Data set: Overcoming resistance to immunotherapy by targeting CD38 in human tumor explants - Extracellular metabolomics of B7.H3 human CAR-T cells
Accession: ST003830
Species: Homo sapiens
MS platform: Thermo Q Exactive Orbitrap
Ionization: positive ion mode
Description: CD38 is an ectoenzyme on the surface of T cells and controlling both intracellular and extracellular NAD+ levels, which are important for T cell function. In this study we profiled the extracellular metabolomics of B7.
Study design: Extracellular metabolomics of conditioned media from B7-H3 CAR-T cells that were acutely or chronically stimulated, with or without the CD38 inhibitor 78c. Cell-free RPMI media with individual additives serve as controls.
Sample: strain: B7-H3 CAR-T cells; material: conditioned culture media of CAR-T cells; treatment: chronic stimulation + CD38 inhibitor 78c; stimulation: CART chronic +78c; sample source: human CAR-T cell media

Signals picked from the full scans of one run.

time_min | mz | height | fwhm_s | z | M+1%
9.51 | 199.071 | 8.5e5 | 10 | - | -
9.51 | 176.103 | 7.4e5 | 11 | - | -
9.51 | 171.017 | 7.0e5 | 8 | - | -
9.51 | 134.118 | 6.7e5 | 20 | - | -
9.51 | 264.119 | 4.8e5 | 8 | - | -
9.51 | 251.096 | 4.7e5 | 7 | - | -
9.51 | 233.124 | 3.6e5 | 12 | - | -
9.51 | 904.574 | 3.5e5 | 12 | - | -
9.51 | 279.159 | 3.4e5 | 43 | - | -
9.53 | 177.025 | 1.5e6 | 14 | - | -
9.53 | 204.134 | 4.2e5 | 9 | - | -
9.53 | 156.083 | 3.9e5 | 20 | - | -
9.55 | 877.382 | 6.2e5 | 20 | - | -
9.55 | 285.069 | 5.7e5 | 10 | - | -
9.55 | 307.104 | 4.9e5 | 8 | - | -
9.55 | 189.087 | 4.5e5 | 20 | - | -
9.55 | 295.096 | 3.2e5 | 13 | - | -
9.57 | 87.044 | 1.1e6 | 8 | - | -
9.57 | 299.135 | 8.1e5 | 18 | - | -
9.57 | 288.119 | 4.8e5 | 14 | - | -
9.57 | 213.087 | 4.2e5 | 20 | - | -
9.57 | 261.000 | 4.1e5 | 10 | - | -
9.57 | 234.108 | 3.7e5 | 14 | - | -
9.59 | 263.087 | 3.1e6 | 12 | 1 | 15
9.59 | 161.129 | 2.9e6 | 13 | 1 | 7
9.59 | 365.198 | 1.0e6 | 13 | 2 | 38
9.61 | 267.098 | 3.0e6 | 9 | - | -
9.61 | 191.066 | 2.0e6 | 14 | - | -
9.61 | 210.087 | 1.6e6 | 13 | - | -
9.61 | 249.096 | 1.3e6 | 10 | 1 | 13
9.61 | 868.368 | 8.6e5 | 15 | 2 | 93
9.61 | 228.111 | 6.8e5 | 13 | - | -
9.61 | 181.109 | 6.2e5 | 15 | - | -
9.61 | 245.077 | 5.1e5 | 15 | - | -
9.61 | 72.081 | 4.3e5 | 21 | - | -
9.61 | 138.055 | 4.0e5 | 25 | - | -
9.61 | 173.056 | 3.9e5 | 12 | - | -
9.61 | 248.124 | 3.3e5 | 18 | - | -
9.63 | 120.045 | 1.5e6 | 12 | - | -
9.63 | 229.082 | 7.0e5 | 10 | - | -
9.63 | 330.123 | 6.8e5 | 12 | - | -
9.63 | 144.077 | 4.9e5 | 20 | - | -
9.63 | 204.111 | 4.5e5 | 12 | - | -
9.63 | 289.079 | 3.8e5 | 12 | - | -
9.63 | 339.103 | 3.7e5 | 18 | - | -
9.64 | 126.055 | 1.6e6 | 56 | - | -
9.64 | 326.108 | 4.3e5 | 12 | - | -
9.64 | 206.114 | 4.1e5 | 14 | - | -
9.64 | 145.050 | 3.6e5 | 15 | - | -
9.64 | 179.082 | 3.4e5 | 26 | - | -
9.66 | 302.098 | 1.2e6 | 16 | - | -
9.66 | 274.103 | 1.1e6 | 22 | - | -
9.66 | 148.097 | 8.0e5 | 12 | - | -
9.66 | 188.056 | 4.7e5 | 12 | - | -
9.66 | 317.145 | 4.5e5 | 18 | - | -
9.66 | 115.075 | 4.4e5 | 23 | - | -
9.66 | 227.102 | 3.7e5 | 45 | - | -
9.66 | 203.104 | 3.4e5 | 10 | - | -
9.68 | 133.105 | 1.2e6 | 69 | - | -
9.68 | 324.068 | 8.3e5 | 15 | - | -
9.68 | 219.098 | 8.1e5 | 12 | - | -
9.68 | 268.093 | 7.7e5 | 10 | - | -
9.68 | 391.174 | 5.0e5 | 8 | - | -
9.68 | 128.107 | 4.4e5 | 126 | - | -
9.68 | 127.039 | 4.3e5 | 18 | - | -
9.68 | 213.048 | 4.1e5 | 13 | - | -
9.70 | 156.084 | 5.3e5 | 12 | - | -
9.70 | 904.700 | 4.8e5 | 13 | - | -
9.70 | 156.070 | 4.8e5 | 9 | - | -
9.70 | 97.028 | 3.8e5 | 16 | - | -
9.70 | 445.193 | 3.6e5 | 9 | - | -
9.72 | 150.014 | 8.0e5 | 8 | - | -
9.72 | 106.046 | 5.2e5 | 6 | - | -
9.72 | 178.071 | 5.1e5 | 18 | - | -
9.72 | 123.055 | 5.1e5 | 26 | - | -
9.72 | 139.050 | 4.3e5 | 18 | - | -
9.74 | 175.119 | 1.6e6 | 15 | - | -
9.74 | 384.115 | 1.1e6 | 12 | - | -
9.74 | 157.074 | 8.5e5 | 25 | - | -
9.74 | 311.095 | 7.0e5 | 17 | - | -
9.74 | 205.118 | 6.8e5 | 24 | - | -
9.74 | 106.054 | 5.8e5 | 7 | - | -
9.74 | 106.046 | 5.5e5 | 7 | - | -
9.74 | 217.082 | 5.2e5 | 23 | - | -
9.74 | 146.980 | 4.6e5 | 103 | - | -
9.74 | 184.027 | 4.5e5 | 8 | - | -
9.74 | 273.065 | 4.3e5 | 6 | - | -
9.74 | 117.066 | 3.6e5 | 21 | - | -
9.74 | 399.145 | 3.4e5 | 8 | - | -
9.76 | 125.071 | 3.4e6 | 23 | - | -
9.76 | 235.129 | 2.5e6 | 12 | - | -
9.76 | 110.057 | 2.5e6 | 9 | - | -
9.76 | 150.076 | 1.2e6 | 9 | - | -
9.76 | 315.154 | 8.4e5 | 10 | - | -
9.76 | 79.043 | 4.5e5 | 13 | - | -
9.76 | 912.599 | 3.8e5 | 8 | - | -
9.76 | 107.047 | 3.6e5 | 7 | - | -
9.76 | 320.145 | 3.4e5 | 9 | - | -
9.78 | 198.088 | 2.1e6 | 7 | - | -
9.78 | 216.063 | 1.4e6 | 12 | - | -
9.78 | 252.108 | 4.3e5 | 10 | - | -
9.78 | 152.082 | 3.6e5 | 22 | - | -
9.78 | 238.045 | 3.4e5 | 9 | - | -
9.80 | 224.067 | 8.0e5 | 9 | - | -
9.80 | 300.130 | 4.1e5 | 12 | - | -
9.80 | 142.098 | 3.9e5 | 25 | - | -
9.80 | 212.084 | 3.4e5 | 17 | - | -
9.82 | 353.119 | 6.6e5 | 16 | - | -
9.82 | 243.074 | 6.5e5 | 9 | - | -
9.82 | 292.643 | 5.6e5 | 6 | - | -
9.82 | 257.077 | 5.4e5 | 20 | - | -
9.82 | 214.099 | 4.9e5 | 18 | - | -
9.82 | 273.108 | 3.4e5 | 23 | - | -
9.86 | 192.024 | 2.2e6 | 13 | - | -
9.86 | 85.028 | 7.9e5 | 9 | - | -
9.86 | 153.071 | 6.5e5 | 9 | - | -
9.86 | 215.114 | 6.2e5 | 10 | - | -
9.86 | 107.065 | 4.5e5 | 9 | - | -
9.86 | 250.051 | 3.9e5 | 42 | - | -
9.86 | 291.008 | 3.3e5 | 13 | - | -
9.88 | 262.051 | 3.0e6 | 13 | - | -
9.88 | 164.092 | 1.6e6 | 14 | - | -
9.88 | 131.034 | 1.4e6 | 12 | - | -
9.88 | 317.083 | 1.1e6 | 11 | - | -
9.88 | 131.047 | 8.3e5 | 9 | - | -
9.88 | 206.055 | 7.0e5 | 10 | - | -
9.88 | 89.055 | 5.2e5 | 9 | - | -
9.88 | 263.124 | 5.1e5 | 17 | - | -
9.88 | 211.056 | 4.0e5 | 9 | - | -
9.88 | 242.284 | 3.3e5 | 20 | - | -
9.89 | 114.055 | 1.1e6 | 18 | - | -
9.89 | 177.100 | 8.6e5 | 13 | - | -
9.89 | 170.042 | 8.4e5 | 11 | - | -
9.89 | 133.097 | 5.3e5 | 12 | - | -
9.89 | 339.065 | 4.9e5 | 11 | - | -
9.89 | 361.059 | 4.9e5 | 9 | - | -
9.89 | 172.080 | 4.6e5 | 13 | - | -
9.89 | 172.061 | 4.0e5 | 16 | - | -
9.89 | 125.000 | 3.7e5 | 12 | - | -
9.89 | 187.144 | 3.7e5 | 75 | - | -
9.89 | 200.055 | 3.7e5 | 16 | - | -
9.89 | 252.083 | 3.3e5 | 6 | - | -
9.91 | 409.193 | 2.1e6 | 14 | 1 | 24
9.91 | 214.059 | 1.6e6 | 10 | - | -
9.91 | 115.087 | 1.6e6 | 15 | - | -
9.91 | 269.026 | 1.2e6 | 13 | - | -
9.91 | 130.045 | 1.1e6 | 12 | - | -
9.91 | 299.037 | 9.0e5 | 12 | - | -
9.91 | 212.005 | 8.9e5 | 12 | - | -
9.91 | 200.103 | 8.7e5 | 14 | - | -
9.91 | 70.065 | 8.3e5 | 14 | - | -
9.91 | 141.066 | 6.0e5 | 17 | - | -
9.91 | 160.074 | 6.0e5 | 10 | - | -
9.91 | 158.093 | 4.8e5 | 15 | - | -
9.91 | 263.146 | 4.3e5 | 85 | - | -
9.91 | 370.004 | 3.8e5 | 29 | - | -
9.93 | 134.045 | 3.3e6 | 3 | - | -
9.93 | 226.038 | 5.5e5 | 14 | - | -
9.93 | 154.050 | 4.7e5 | 13 | - | -
9.95 | 249.144 | 2.4e6 | 14 | 1 | 14
9.95 | 194.085 | 9.8e5 | 73 | - | -
9.95 | 118.065 | 6.0e5 | 73 | - | -
9.95 | 904.448 | 3.8e5 | 13 | - | -
9.95 | 246.156 | 3.6e5 | 25 | - | -
9.95 | 321.140 | 3.3e5 | 40 | - | -
9.97 | 241.129 | 2.2e6 | 14 | 1 | 13
9.97 | 259.140 | 1.8e6 | 18 | 1 | 10
9.97 | 319.161 | 1.8e6 | 15 | 1 | 16
9.97 | 154.098 | 1.1e6 | 35 | - | -
9.97 | 256.093 | 8.5e5 | 37 | - | -
9.97 | 332.193 | 7.5e5 | 10 | - | -
9.97 | 130.098 | 5.5e5 | 24 | - | -
9.97 | 109.101 | 5.1e5 | 121 | - | -
9.97 | 164.056 | 3.9e5 | 29 | - | -
9.99 | 309.129 | 2.5e6 | 5 | - | -
9.99 | 364.122 | 9.5e5 | 8 | - | -
9.99 | 169.097 | 3.7e5 | 36 | - | -
9.99 | 263.087 | 3.7e5 | 13 | - | -
9.99 | 155.107 | 3.6e5 | 132 | - | -
10.01 | 285.119 | 1.4e6 | 15 | - | -
10.01 | 119.090 | 4.1e5 | 95 | - | -
10.01 | 245.077 | 3.9e5 | 14 | - | -
10.01 | 219.134 | 3.6e5 | 14 | - | -
10.01 | 204.087 | 3.3e5 | 9 | - | -
10.03 | 292.142 | 1.4e6 | 83 | - | -
10.03 | 273.003 | 9.2e5 | 12 | - | -
10.03 | 271.140 | 8.6e5 | 13 | - | -
10.03 | 218.114 | 6.0e5 | 13 | - | -
10.03 | 289.052 | 4.0e5 | 8 | - | -
10.03 | 311.034 | 3.6e5 | 7 | - | -
10.03 | 115.095 | 3.4e5 | 46 | - | -
10.05 | 238.092 | 1.9e6 | 13 | 1 | 9
10.05 | 178.009 | 1.4e6 | 12 | - | -
10.05 | 275.087 | 1.0e6 | 17 | - | -
10.05 | 356.155 | 7.2e5 | 20 | - | -
10.05 | 329.061 | 6.0e5 | 13 | - | -
10.05 | 218.102 | 3.5e5 | 20 | - | -
10.07 | 139.055 | 2.9e6 | 9 | - | -
10.07 | 74.024 | 1.9e6 | 9 | - | -
10.07 | 177.062 | 1.8e6 | 10 | - | -
